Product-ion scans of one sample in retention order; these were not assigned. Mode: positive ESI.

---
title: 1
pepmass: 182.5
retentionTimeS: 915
masses: [85.9, 111.9, 123.6, 126.0, 128.6, 136.1, 141.7, 153.4, 154.1, 155.2, 158.7, 159.6, 165.0, 165.8]
heights: [340, 194, 335, 178, 709, 202, 162, 502, 999, 552, 487, 962, 223, 153]

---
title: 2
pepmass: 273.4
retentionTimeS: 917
masses: [130.0, 149.2, 158.8, 170.3, 218.9, 221.4, 227.1, 228.2, 231.8, 247.1, 250.0, 254.9, 255.9, 259.1]
heights: [370, 175, 141, 200, 373, 425, 248, 139, 204, 240, 133, 999, 768, 485]

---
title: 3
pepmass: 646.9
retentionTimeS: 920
masses: [226.9, 255.0, 383.0, 414.4, 422.4, 436.7, 472.4, 503.3, 510.7, 524.1, 543.5, 603.3, 628.2, 645.0]
heights: [999, 60, 270, 156, 690, 427, 117, 173, 93, 508, 185, 62, 653, 263]

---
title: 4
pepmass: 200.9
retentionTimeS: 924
masses: [111.0, 127.6, 128.8, 146.8, 158.9, 182.9]
heights: [234, 76, 999, 191, 41, 310]

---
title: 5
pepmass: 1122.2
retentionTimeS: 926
masses: [746.0, 757.9, 766.1, 766.8, 767.5, 778.1, 877.9, 878.9, 890.0, 990.0, 991.3, 992.2, 1024.7, 1027.3]
heights: [57, 103, 261, 55, 50, 178, 178, 108, 296, 999, 78, 85, 74, 58]

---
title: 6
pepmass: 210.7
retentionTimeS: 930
masses: [68.8, 70.0, 85.9, 111.8, 126.7, 128.7, 138.1, 154.8, 174.1, 181.1, 182.4, 183.0, 192.9, 194.1]
heights: [89, 521, 430, 56, 149, 98, 75, 110, 53, 72, 54, 999, 318, 97]

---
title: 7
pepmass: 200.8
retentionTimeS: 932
masses: [110.9, 128.8, 146.8, 158.6, 176.7, 182.2, 182.9]
heights: [132, 999, 189, 59, 79, 41, 365]

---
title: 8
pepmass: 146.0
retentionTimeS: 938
masses: [117.4, 121.5]
heights: [320, 999]

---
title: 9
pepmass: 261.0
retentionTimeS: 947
masses: [86.0, 120.0, 187.0, 214.1, 215.0, 233.0, 243.0]
heights: [181, 825, 254, 46, 999, 809, 244]

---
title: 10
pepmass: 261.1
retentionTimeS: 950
masses: [86.1, 120.0, 170.0, 185.8, 186.9, 215.0, 215.8, 233.0, 242.6, 243.3]
heights: [114, 725, 52, 47, 198, 999, 43, 381, 85, 112]

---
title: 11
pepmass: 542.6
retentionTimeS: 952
masses: [297.5, 298.8, 299.8, 316.4, 333.7, 372.0, 377.9, 449.6, 461.6, 470.9, 484.3, 496.6, 500.4, 515.5]
heights: [278, 430, 556, 381, 672, 272, 366, 215, 999, 421, 189, 234, 215, 375]

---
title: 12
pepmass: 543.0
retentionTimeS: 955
masses: [312.1, 316.1, 322.3, 346.5, 397.0, 432.1, 451.9, 453.1, 498.4, 507.4, 525.2, 539.3, 541.4, 542.7]
heights: [210, 374, 262, 197, 736, 716, 339, 259, 280, 349, 264, 999, 149, 713]

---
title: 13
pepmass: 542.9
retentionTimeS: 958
masses: [226.0, 303.1, 388.0, 419.8, 429.2, 445.9, 458.0, 496.6, 499.1, 517.9, 524.4, 526.0, 534.2, 541.1]
heights: [607, 643, 341, 999, 373, 693, 429, 367, 814, 569, 438, 663, 776, 606]

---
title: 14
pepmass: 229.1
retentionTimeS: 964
masses: [70.9, 82.9, 100.8, 110.8, 127.0, 127.9, 128.8, 140.9, 145.9, 146.8, 192.9, 200.0, 210.3, 211.0]
heights: [54, 76, 56, 89, 57, 51, 587, 175, 70, 544, 227, 143, 360, 999]

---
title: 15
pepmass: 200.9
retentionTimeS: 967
masses: [100.9, 110.8, 128.7, 146.8, 182.9]
heights: [44, 141, 999, 263, 321]

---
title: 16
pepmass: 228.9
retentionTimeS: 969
masses: [71.0, 85.9, 100.9, 110.9, 128.8, 140.7, 146.8, 186.9, 193.0, 209.6, 210.3, 210.9, 229.1]
heights: [41, 51, 83, 99, 469, 171, 563, 110, 225, 173, 136, 999, 68]

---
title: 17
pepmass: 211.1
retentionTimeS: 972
masses: [70.0, 71.0, 85.9, 97.3, 98.1, 126.9, 141.0, 155.0, 167.0, 169.0, 182.4, 183.0, 193.0, 194.0]
heights: [445, 46, 439, 69, 51, 44, 87, 271, 92, 64, 43, 720, 999, 157]

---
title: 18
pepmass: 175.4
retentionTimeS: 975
masses: [93.0, 113.0, 115.8, 117.3, 119.2, 125.1, 133.1, 134.1, 146.1, 146.8, 148.3, 149.9, 157.1, 158.2]
heights: [200, 227, 699, 312, 358, 965, 132, 180, 954, 811, 280, 588, 411, 999]

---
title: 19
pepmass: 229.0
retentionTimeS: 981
masses: [110.6, 128.2, 128.8, 140.7, 146.8, 192.9, 200.1, 210.8]
heights: [63, 88, 390, 238, 607, 209, 59, 999]

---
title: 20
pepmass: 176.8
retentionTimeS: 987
masses: [119.1, 120.8, 130.2, 131.7, 138.7, 145.0, 148.1, 148.9, 158.7, 161.5, 166.6, 170.3, 173.5, 176.8]
heights: [96, 117, 118, 78, 999, 295, 142, 585, 942, 102, 260, 59, 260, 496]

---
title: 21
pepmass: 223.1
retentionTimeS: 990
masses: [118.2, 118.8, 132.0, 137.8, 144.9, 149.1, 166.8, 176.1, 178.1, 194.0, 204.3, 206.2, 221.2, 223.2]
heights: [244, 127, 156, 204, 207, 205, 999, 172, 394, 129, 421, 120, 260, 663]

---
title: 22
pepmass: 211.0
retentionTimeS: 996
masses: [70.0, 86.0, 126.9, 128.2, 138.1, 140.9, 146.8, 154.7, 167.0, 175.1, 183.0, 193.0, 194.0, 210.7]
heights: [327, 193, 89, 79, 215, 76, 118, 111, 124, 131, 999, 342, 147, 71]

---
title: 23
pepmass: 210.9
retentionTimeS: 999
masses: [69.9, 78.8, 85.8, 127.0, 138.0, 155.0, 165.0, 166.8, 175.3, 182.3, 183.1, 186.8, 192.9, 194.1]
heights: [327, 54, 289, 262, 145, 116, 70, 89, 55, 71, 999, 49, 564, 151]

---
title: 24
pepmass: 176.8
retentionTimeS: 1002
masses: [119.8, 130.1, 134.8, 138.8, 148.2, 149.0, 152.8, 154.2, 158.2, 158.9, 161.8, 164.7, 166.8, 177.0]
heights: [120, 298, 295, 183, 142, 43, 206, 107, 209, 999, 50, 108, 265, 601]

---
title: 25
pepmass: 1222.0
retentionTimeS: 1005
masses: [442.5, 634.0, 754.9, 777.8, 855.9, 878.1, 890.0, 891.4, 977.9, 978.6, 990.0, 1070.0, 1090.0, 1222.0]
heights: [72, 81, 85, 243, 85, 268, 279, 280, 297, 75, 560, 87, 999, 110]

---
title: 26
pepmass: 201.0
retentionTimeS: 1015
masses: [110.9, 128.8, 146.8, 182.9]
heights: [175, 999, 228, 335]

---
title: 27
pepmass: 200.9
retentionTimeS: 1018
masses: [110.8, 128.8, 146.7, 176.6, 177.7, 182.9, 187.1, 187.9]
heights: [110, 999, 85, 57, 48, 303, 61, 52]

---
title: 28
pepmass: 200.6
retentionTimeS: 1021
masses: [96.1, 99.9, 105.0, 110.4, 126.7, 128.8, 146.0, 146.9, 173.3, 176.5, 182.1, 183.0, 195.4, 198.9]
heights: [57, 110, 54, 186, 51, 999, 56, 227, 43, 174, 545, 443, 233, 43]

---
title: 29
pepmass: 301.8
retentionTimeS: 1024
masses: [171.0, 191.6, 220.0, 229.6, 244.1, 250.9, 256.7, 258.9, 276.2, 278.5, 283.0, 284.0, 295.9, 299.1]
heights: [223, 202, 107, 165, 150, 89, 133, 116, 113, 337, 999, 240, 179, 173]

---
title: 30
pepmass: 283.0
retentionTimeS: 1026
masses: [145.1, 171.1, 194.2, 202.2, 213.3, 217.8, 239.1, 254.2, 255.6, 259.4, 260.9, 263.8, 265.1, 266.8]
heights: [205, 324, 136, 341, 390, 373, 345, 837, 878, 287, 265, 142, 999, 394]

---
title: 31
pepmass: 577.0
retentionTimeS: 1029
masses: [276.6, 303.9, 310.8, 316.9, 328.9, 332.9, 333.8, 334.7, 365.8, 403.0, 467.3, 494.2, 512.7, 559.0]
heights: [263, 270, 348, 515, 294, 999, 529, 413, 414, 330, 349, 514, 454, 342]

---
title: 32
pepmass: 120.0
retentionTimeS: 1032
masses: [92.9, 94.7, 96.9, 103.2, 119.8]
heights: [928, 276, 41, 81, 999]

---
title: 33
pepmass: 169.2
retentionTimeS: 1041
masses: [64.9, 85.1, 92.0, 93.1, 151.1, 169.1]
heights: [84, 40, 190, 407, 236, 999]

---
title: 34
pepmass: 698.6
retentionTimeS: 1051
masses: [387.2, 497.9, 548.9, 559.4, 583.0, 613.7, 640.8, 654.9, 662.0, 669.4, 674.1, 680.2, 681.3, 693.8]
heights: [623, 260, 225, 127, 350, 212, 212, 625, 620, 409, 150, 999, 769, 148]

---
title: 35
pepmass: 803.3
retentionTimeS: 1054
masses: [241.8, 267.6, 372.4, 373.1, 385.9, 402.9, 431.0, 502.4, 516.3, 601.1, 670.4, 680.3, 700.2, 785.1]
heights: [54, 63, 171, 999, 67, 87, 137, 47, 83, 57, 48, 106, 97, 76]

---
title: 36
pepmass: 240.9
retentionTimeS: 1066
masses: [92.9, 181.3, 187.1, 190.9, 196.1, 204.9, 209.1, 213.1, 214.7, 222.0, 223.0, 226.9, 238.6, 241.1]
heights: [92, 113, 120, 177, 142, 190, 264, 168, 85, 417, 397, 999, 132, 77]

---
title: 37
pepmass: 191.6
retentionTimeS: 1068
masses: [71.0, 94.1, 95.3, 97.0, 131.0, 132.9, 133.7, 137.6, 148.9, 158.8, 166.8, 167.8, 173.0, 191.6]
heights: [474, 205, 211, 389, 300, 999, 177, 260, 274, 215, 577, 519, 502, 245]

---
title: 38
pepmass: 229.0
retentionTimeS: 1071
masses: [82.8, 99.9, 100.9, 110.9, 128.8, 140.9, 146.8, 193.0, 200.0, 209.9, 210.8, 228.9]
heights: [64, 43, 47, 55, 569, 127, 582, 169, 88, 60, 999, 115]

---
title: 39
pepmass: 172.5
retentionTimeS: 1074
masses: [112.8, 116.2, 130.8, 132.3, 145.0, 148.6, 149.6, 150.4, 172.4]
heights: [43, 51, 236, 84, 80, 999, 84, 60, 41]

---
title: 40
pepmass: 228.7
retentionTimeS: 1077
masses: [85.9, 100.9, 128.8, 140.9, 146.8, 182.2, 186.5, 193.0, 200.2, 200.9, 204.0, 210.1, 210.8, 229.1]
heights: [111, 67, 433, 110, 621, 49, 141, 123, 103, 42, 95, 360, 999, 75]

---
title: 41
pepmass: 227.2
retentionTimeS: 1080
masses: [86.0, 100.0, 113.8, 142.9, 152.9, 158.8, 171.2, 180.9, 182.0, 191.2, 199.0, 209.0, 210.0, 226.9]
heights: [192, 73, 42, 42, 64, 68, 45, 152, 44, 49, 552, 999, 78, 61]

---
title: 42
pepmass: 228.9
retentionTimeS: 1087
masses: [82.7, 86.1, 110.7, 128.8, 140.9, 146.9, 154.6, 186.9, 193.0, 201.0, 204.6, 210.2, 211.0, 228.5]
heights: [147, 83, 88, 775, 90, 999, 81, 91, 139, 82, 139, 307, 966, 204]

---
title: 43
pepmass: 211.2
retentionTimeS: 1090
masses: [69.8, 85.9, 138.0, 154.9, 166.0, 183.0, 184.0, 192.7, 194.1]
heights: [184, 75, 95, 213, 110, 999, 42, 50, 224]

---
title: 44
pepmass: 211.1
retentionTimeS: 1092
masses: [69.9, 138.1, 154.8, 166.0, 183.0, 193.0, 194.0]
heights: [191, 51, 104, 124, 999, 70, 201]

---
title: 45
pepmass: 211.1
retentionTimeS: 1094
masses: [69.9, 85.9, 138.1, 154.9, 165.9, 182.4, 183.1, 194.0]
heights: [214, 81, 83, 165, 46, 60, 999, 313]

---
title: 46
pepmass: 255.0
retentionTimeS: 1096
masses: [85.7, 157.2, 169.5, 185.0, 188.1, 198.9, 199.9, 227.2, 228.0, 229.1, 230.8, 235.1, 236.9, 255.2]
heights: [386, 231, 267, 215, 279, 320, 228, 876, 221, 644, 200, 281, 999, 484]

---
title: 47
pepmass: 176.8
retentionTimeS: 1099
masses: [55.8, 129.9, 134.9, 147.9, 149.1, 157.9, 159.0, 176.9]
heights: [47, 53, 166, 140, 72, 152, 999, 562]

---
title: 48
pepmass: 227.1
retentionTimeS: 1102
masses: [86.0, 100.0, 114.0, 142.8, 156.4, 180.9, 181.8, 184.2, 199.0, 202.9, 208.3, 209.1, 210.0]
heights: [212, 215, 60, 46, 93, 197, 99, 67, 479, 69, 61, 999, 55]

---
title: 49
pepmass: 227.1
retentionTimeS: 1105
masses: [67.9, 85.9, 100.0, 113.9, 117.0, 153.0, 158.9, 181.1, 197.9, 199.0, 208.1, 209.1, 209.9, 213.0]
heights: [80, 443, 195, 160, 119, 134, 65, 157, 113, 383, 94, 999, 77, 76]

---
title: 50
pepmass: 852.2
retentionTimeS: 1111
masses: [548.1, 571.3, 592.2, 647.5, 658.1, 716.7, 744.1, 782.3, 787.1, 803.0, 815.3, 826.3, 833.9, 835.3]
heights: [233, 286, 210, 250, 302, 456, 291, 255, 417, 407, 472, 270, 903, 999]

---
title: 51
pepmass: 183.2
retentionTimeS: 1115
masses: [85.5, 86.2, 96.8, 138.0, 138.6, 151.2, 154.9, 158.9, 159.6, 169.2, 183.1]
heights: [22, 26, 30, 13, 54, 103, 105, 16, 222, 27, 999]

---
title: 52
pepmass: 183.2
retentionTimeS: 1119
masses: [108.7, 112.8, 138.1, 141.8, 152.9, 155.0, 159.6, 168.1, 183.2]
heights: [20, 28, 28, 35, 43, 106, 185, 12, 999]

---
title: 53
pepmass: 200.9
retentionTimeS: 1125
masses: [110.9, 128.2, 128.9, 146.7, 172.0, 182.8]
heights: [191, 136, 999, 280, 46, 370]

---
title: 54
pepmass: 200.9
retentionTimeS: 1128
masses: [110.8, 128.8, 146.8, 182.9]
heights: [204, 999, 178, 336]

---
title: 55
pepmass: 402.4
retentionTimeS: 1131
masses: [146.7, 238.8, 293.1, 307.4, 326.6, 338.5, 345.1, 350.4, 354.1, 355.1, 356.6, 366.1, 372.1, 373.3]
heights: [417, 611, 900, 738, 533, 572, 458, 899, 999, 448, 398, 413, 634, 723]

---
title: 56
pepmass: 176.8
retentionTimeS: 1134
masses: [83.0, 88.8, 130.5, 134.8, 149.0, 153.0, 159.0, 159.9, 175.1, 176.7]
heights: [51, 70, 66, 95, 223, 72, 999, 56, 59, 735]

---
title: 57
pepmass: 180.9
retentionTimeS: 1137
masses: [83.4, 92.8, 96.0, 119.2, 148.9, 152.1, 153.0, 157.9, 163.0, 164.2]
heights: [59, 43, 52, 65, 69, 148, 999, 42, 136, 51]

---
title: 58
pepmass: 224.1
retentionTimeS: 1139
masses: [93.0, 118.8, 120.8, 149.0, 150.3, 153.0, 159.6, 164.8, 177.9, 181.0, 193.7, 206.1, 207.2, 224.3]
heights: [79, 150, 254, 76, 49, 49, 82, 999, 67, 113, 58, 81, 49, 96]

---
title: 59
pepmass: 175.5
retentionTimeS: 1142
masses: [69.2, 101.8, 105.2, 129.3, 130.1, 133.1, 134.3, 138.7, 146.8, 151.9, 156.9, 157.9, 161.0, 172.5]
heights: [64, 174, 116, 114, 999, 94, 236, 67, 372, 43, 150, 991, 142, 195]

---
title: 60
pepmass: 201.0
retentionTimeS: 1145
masses: [110.9, 128.8, 146.8, 182.8]
heights: [192, 999, 132, 496]

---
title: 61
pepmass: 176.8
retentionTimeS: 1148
masses: [93.2, 106.8, 121.6, 130.8, 134.0, 135.3, 136.0, 147.1, 148.3, 153.8, 158.8, 174.8, 176.8]
heights: [39, 61, 42, 97, 146, 91, 69, 182, 125, 51, 934, 69, 999]

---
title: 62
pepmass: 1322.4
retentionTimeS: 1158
masses: [745.8, 766.0, 865.8, 877.9, 949.8, 978.3, 989.8, 990.7, 1078.1, 1079.5, 1090.0, 1091.0, 1190.0, 1190.8]
heights: [132, 156, 238, 296, 137, 160, 166, 140, 478, 200, 999, 299, 870, 511]

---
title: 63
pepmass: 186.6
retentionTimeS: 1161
masses: [82.0, 128.8, 135.7, 143.4, 145.0, 158.9, 160.0, 163.7, 169.7, 172.7, 174.6, 180.9, 181.6, 183.6]
heights: [340, 705, 318, 304, 278, 280, 277, 999, 177, 182, 786, 268, 766, 981]

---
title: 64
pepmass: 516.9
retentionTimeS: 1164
masses: [253.8, 316.1, 323.0, 342.8, 390.7, 400.7, 471.3, 476.2, 483.1, 488.0, 491.8, 497.2, 499.6, 517.0]
heights: [661, 886, 963, 509, 200, 407, 371, 926, 544, 259, 422, 221, 368, 999]

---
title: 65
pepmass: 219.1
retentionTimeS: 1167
masses: [158.0, 161.0, 200.0, 201.3, 203.1]
heights: [44, 41, 51, 116, 999]

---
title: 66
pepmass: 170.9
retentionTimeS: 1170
masses: [57.0, 70.6, 89.0, 92.0, 93.1, 125.4, 126.2, 128.9, 142.9, 146.5, 147.7, 152.7, 154.2, 170.9]
heights: [125, 130, 999, 282, 130, 198, 143, 297, 139, 316, 334, 258, 157, 261]

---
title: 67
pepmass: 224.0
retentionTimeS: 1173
masses: [78.7, 120.4, 121.8, 149.6, 163.4, 164.8, 166.9, 178.0, 190.0, 195.0, 199.7, 206.0, 208.7, 224.3]
heights: [135, 96, 124, 91, 70, 999, 125, 97, 108, 106, 79, 136, 74, 310]

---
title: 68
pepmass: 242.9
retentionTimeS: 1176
masses: [131.3, 172.7, 179.1, 182.0, 185.0, 206.9, 210.9, 214.2, 214.9, 225.0, 225.9, 227.9, 228.8, 242.9]
heights: [325, 312, 211, 588, 364, 190, 193, 360, 414, 999, 190, 272, 440, 440]

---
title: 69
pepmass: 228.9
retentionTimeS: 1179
masses: [70.8, 110.8, 113.0, 128.8, 130.7, 141.0, 146.1, 146.9, 192.9, 201.0, 210.2, 211.0, 215.0, 229.0]
heights: [67, 94, 72, 765, 65, 125, 216, 529, 121, 83, 289, 999, 84, 155]

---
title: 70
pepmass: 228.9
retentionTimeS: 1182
masses: [100.9, 128.9, 140.9, 146.2, 146.9, 186.9, 187.8, 192.9, 210.0, 210.9, 216.8]
heights: [42, 383, 143, 114, 415, 61, 47, 120, 208, 999, 78]

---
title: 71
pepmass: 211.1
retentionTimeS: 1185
masses: [68.7, 69.9, 86.0, 127.0, 138.0, 147.1, 154.4, 155.1, 183.0, 193.0, 194.1, 194.9]
heights: [46, 236, 234, 106, 53, 80, 87, 55, 999, 316, 122, 55]

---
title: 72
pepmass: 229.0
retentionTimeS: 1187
masses: [128.7, 141.0, 146.7, 170.0, 193.1, 209.4, 210.2, 210.9, 228.7]
heights: [465, 120, 882, 42, 108, 51, 63, 999, 87]

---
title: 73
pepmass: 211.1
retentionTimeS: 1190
masses: [70.0, 86.0, 98.1, 138.0, 154.9, 166.1, 167.1, 183.0, 184.0, 192.9, 194.1]
heights: [284, 549, 42, 102, 230, 50, 167, 999, 52, 97, 180]

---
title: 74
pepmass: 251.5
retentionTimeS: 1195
masses: [86.0, 120.0, 125.0, 146.8, 164.8, 177.2, 190.9, 193.0, 222.7, 226.8, 232.9, 246.5, 249.0, 251.9]
heights: [618, 210, 406, 228, 301, 420, 269, 329, 340, 432, 584, 373, 208, 999]

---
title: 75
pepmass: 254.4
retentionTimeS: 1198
masses: [152.5, 159.1, 171.9, 184.8, 196.3, 201.8, 209.1, 210.1, 211.0, 222.8, 225.8, 227.7, 230.9, 237.0]
heights: [188, 104, 79, 194, 73, 104, 91, 230, 254, 84, 999, 833, 72, 134]

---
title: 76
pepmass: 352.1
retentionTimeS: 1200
masses: [160.8, 281.8, 324.0, 325.5, 327.5, 328.5, 351.9]
heights: [46, 71, 89, 84, 269, 999, 308]

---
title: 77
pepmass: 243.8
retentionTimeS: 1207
masses: [159.3, 164.8, 174.5, 187.0, 189.8, 201.4, 203.1, 213.3, 215.0, 215.9, 220.5, 225.2, 226.0, 244.1]
heights: [283, 353, 436, 967, 443, 273, 267, 294, 999, 276, 259, 905, 810, 298]

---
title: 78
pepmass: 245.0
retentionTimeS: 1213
masses: [70.0, 120.1, 130.9, 188.8, 200.0, 216.1, 217.0, 228.2]
heights: [238, 966, 42, 58, 98, 66, 999, 98]

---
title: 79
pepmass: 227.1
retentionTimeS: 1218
masses: [86.0, 98.1, 100.0, 152.9, 170.7, 181.1, 182.1, 198.2, 199.0, 208.3, 209.1, 210.2]
heights: [371, 41, 103, 111, 40, 181, 42, 161, 171, 40, 999, 71]

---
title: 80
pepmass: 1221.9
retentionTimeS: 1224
masses: [544.3, 554.0, 743.9, 766.2, 778.0, 878.0, 890.0, 977.9, 990.2, 991.1, 1089.9, 1090.8, 1163.6, 1196.4]
heights: [57, 67, 55, 133, 50, 243, 133, 217, 304, 60, 999, 76, 65, 72]

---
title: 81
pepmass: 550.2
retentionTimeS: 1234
masses: [210.1, 238.6, 365.6, 398.8, 412.7, 440.1, 492.4, 498.8, 507.1, 531.1, 531.9, 534.5, 541.6, 546.4]
heights: [999, 356, 585, 483, 745, 262, 799, 292, 186, 270, 444, 174, 191, 206]

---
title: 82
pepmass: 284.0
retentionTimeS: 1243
masses: [130.1, 132.1, 153.0, 167.1, 170.1, 238.9, 266.8, 273.2]
heights: [999, 257, 214, 45, 106, 62, 88, 44]

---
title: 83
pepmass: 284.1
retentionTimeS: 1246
masses: [130.1, 132.1, 153.0, 170.0, 265.2, 266.0]
heights: [999, 253, 145, 62, 40, 42]

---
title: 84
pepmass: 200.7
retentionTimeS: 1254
masses: [101.1, 110.2, 110.9, 127.7, 128.8, 146.7, 158.8, 176.0, 176.7, 177.6, 182.9, 200.9]
heights: [70, 49, 128, 48, 999, 155, 284, 146, 228, 58, 479, 97]

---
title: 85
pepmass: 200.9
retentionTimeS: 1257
masses: [101.0, 110.9, 127.8, 128.8, 146.8, 176.9, 182.9]
heights: [53, 194, 111, 999, 172, 157, 322]

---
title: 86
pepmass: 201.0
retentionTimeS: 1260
masses: [110.8, 127.8, 128.8, 146.7, 158.9, 176.7, 182.9]
heights: [129, 128, 999, 223, 48, 110, 297]

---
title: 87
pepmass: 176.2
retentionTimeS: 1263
masses: [118.0, 130.1, 157.9, 159.0]
heights: [425, 112, 999, 49]

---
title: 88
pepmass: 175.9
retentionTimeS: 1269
masses: [118.0, 130.1, 157.9]
heights: [311, 170, 999]

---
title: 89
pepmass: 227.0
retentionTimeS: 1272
masses: [85.9, 99.9, 114.1, 117.0, 158.6, 170.8, 180.9, 182.1, 195.0, 199.1, 203.6, 209.1, 210.0, 227.0]
heights: [260, 149, 161, 73, 122, 58, 94, 60, 73, 312, 58, 999, 112, 153]

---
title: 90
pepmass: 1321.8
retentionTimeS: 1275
masses: [394.6, 666.1, 753.5, 858.0, 865.9, 978.0, 986.2, 990.1, 1066.2, 1078.2, 1090.1, 1190.1, 1208.6, 1245.5]
heights: [204, 114, 178, 108, 140, 335, 99, 502, 207, 392, 999, 833, 140, 94]

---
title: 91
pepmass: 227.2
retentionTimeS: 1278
masses: [86.0, 100.0, 113.9, 150.8, 153.0, 158.8, 181.0, 199.0, 209.0, 209.9]
heights: [179, 71, 69, 43, 54, 88, 104, 271, 999, 87]

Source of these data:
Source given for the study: lichen-associated bacterial communities
Mass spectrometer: Ion trap LC/MS Thermo
Study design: Extracts of bacteria associated with lichens were profiled by LC-MS in positive mode. The design has no explicit treatment groups; each run is a different isolate or community.
Preparation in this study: Bacterial extracts analysed by LC-MS on a Thermo ion trap instrument in positive ionisation mode.
Method: positive mode, ion trap LC-MS
Title: lichen-associated bacterial communities extracts positive mode
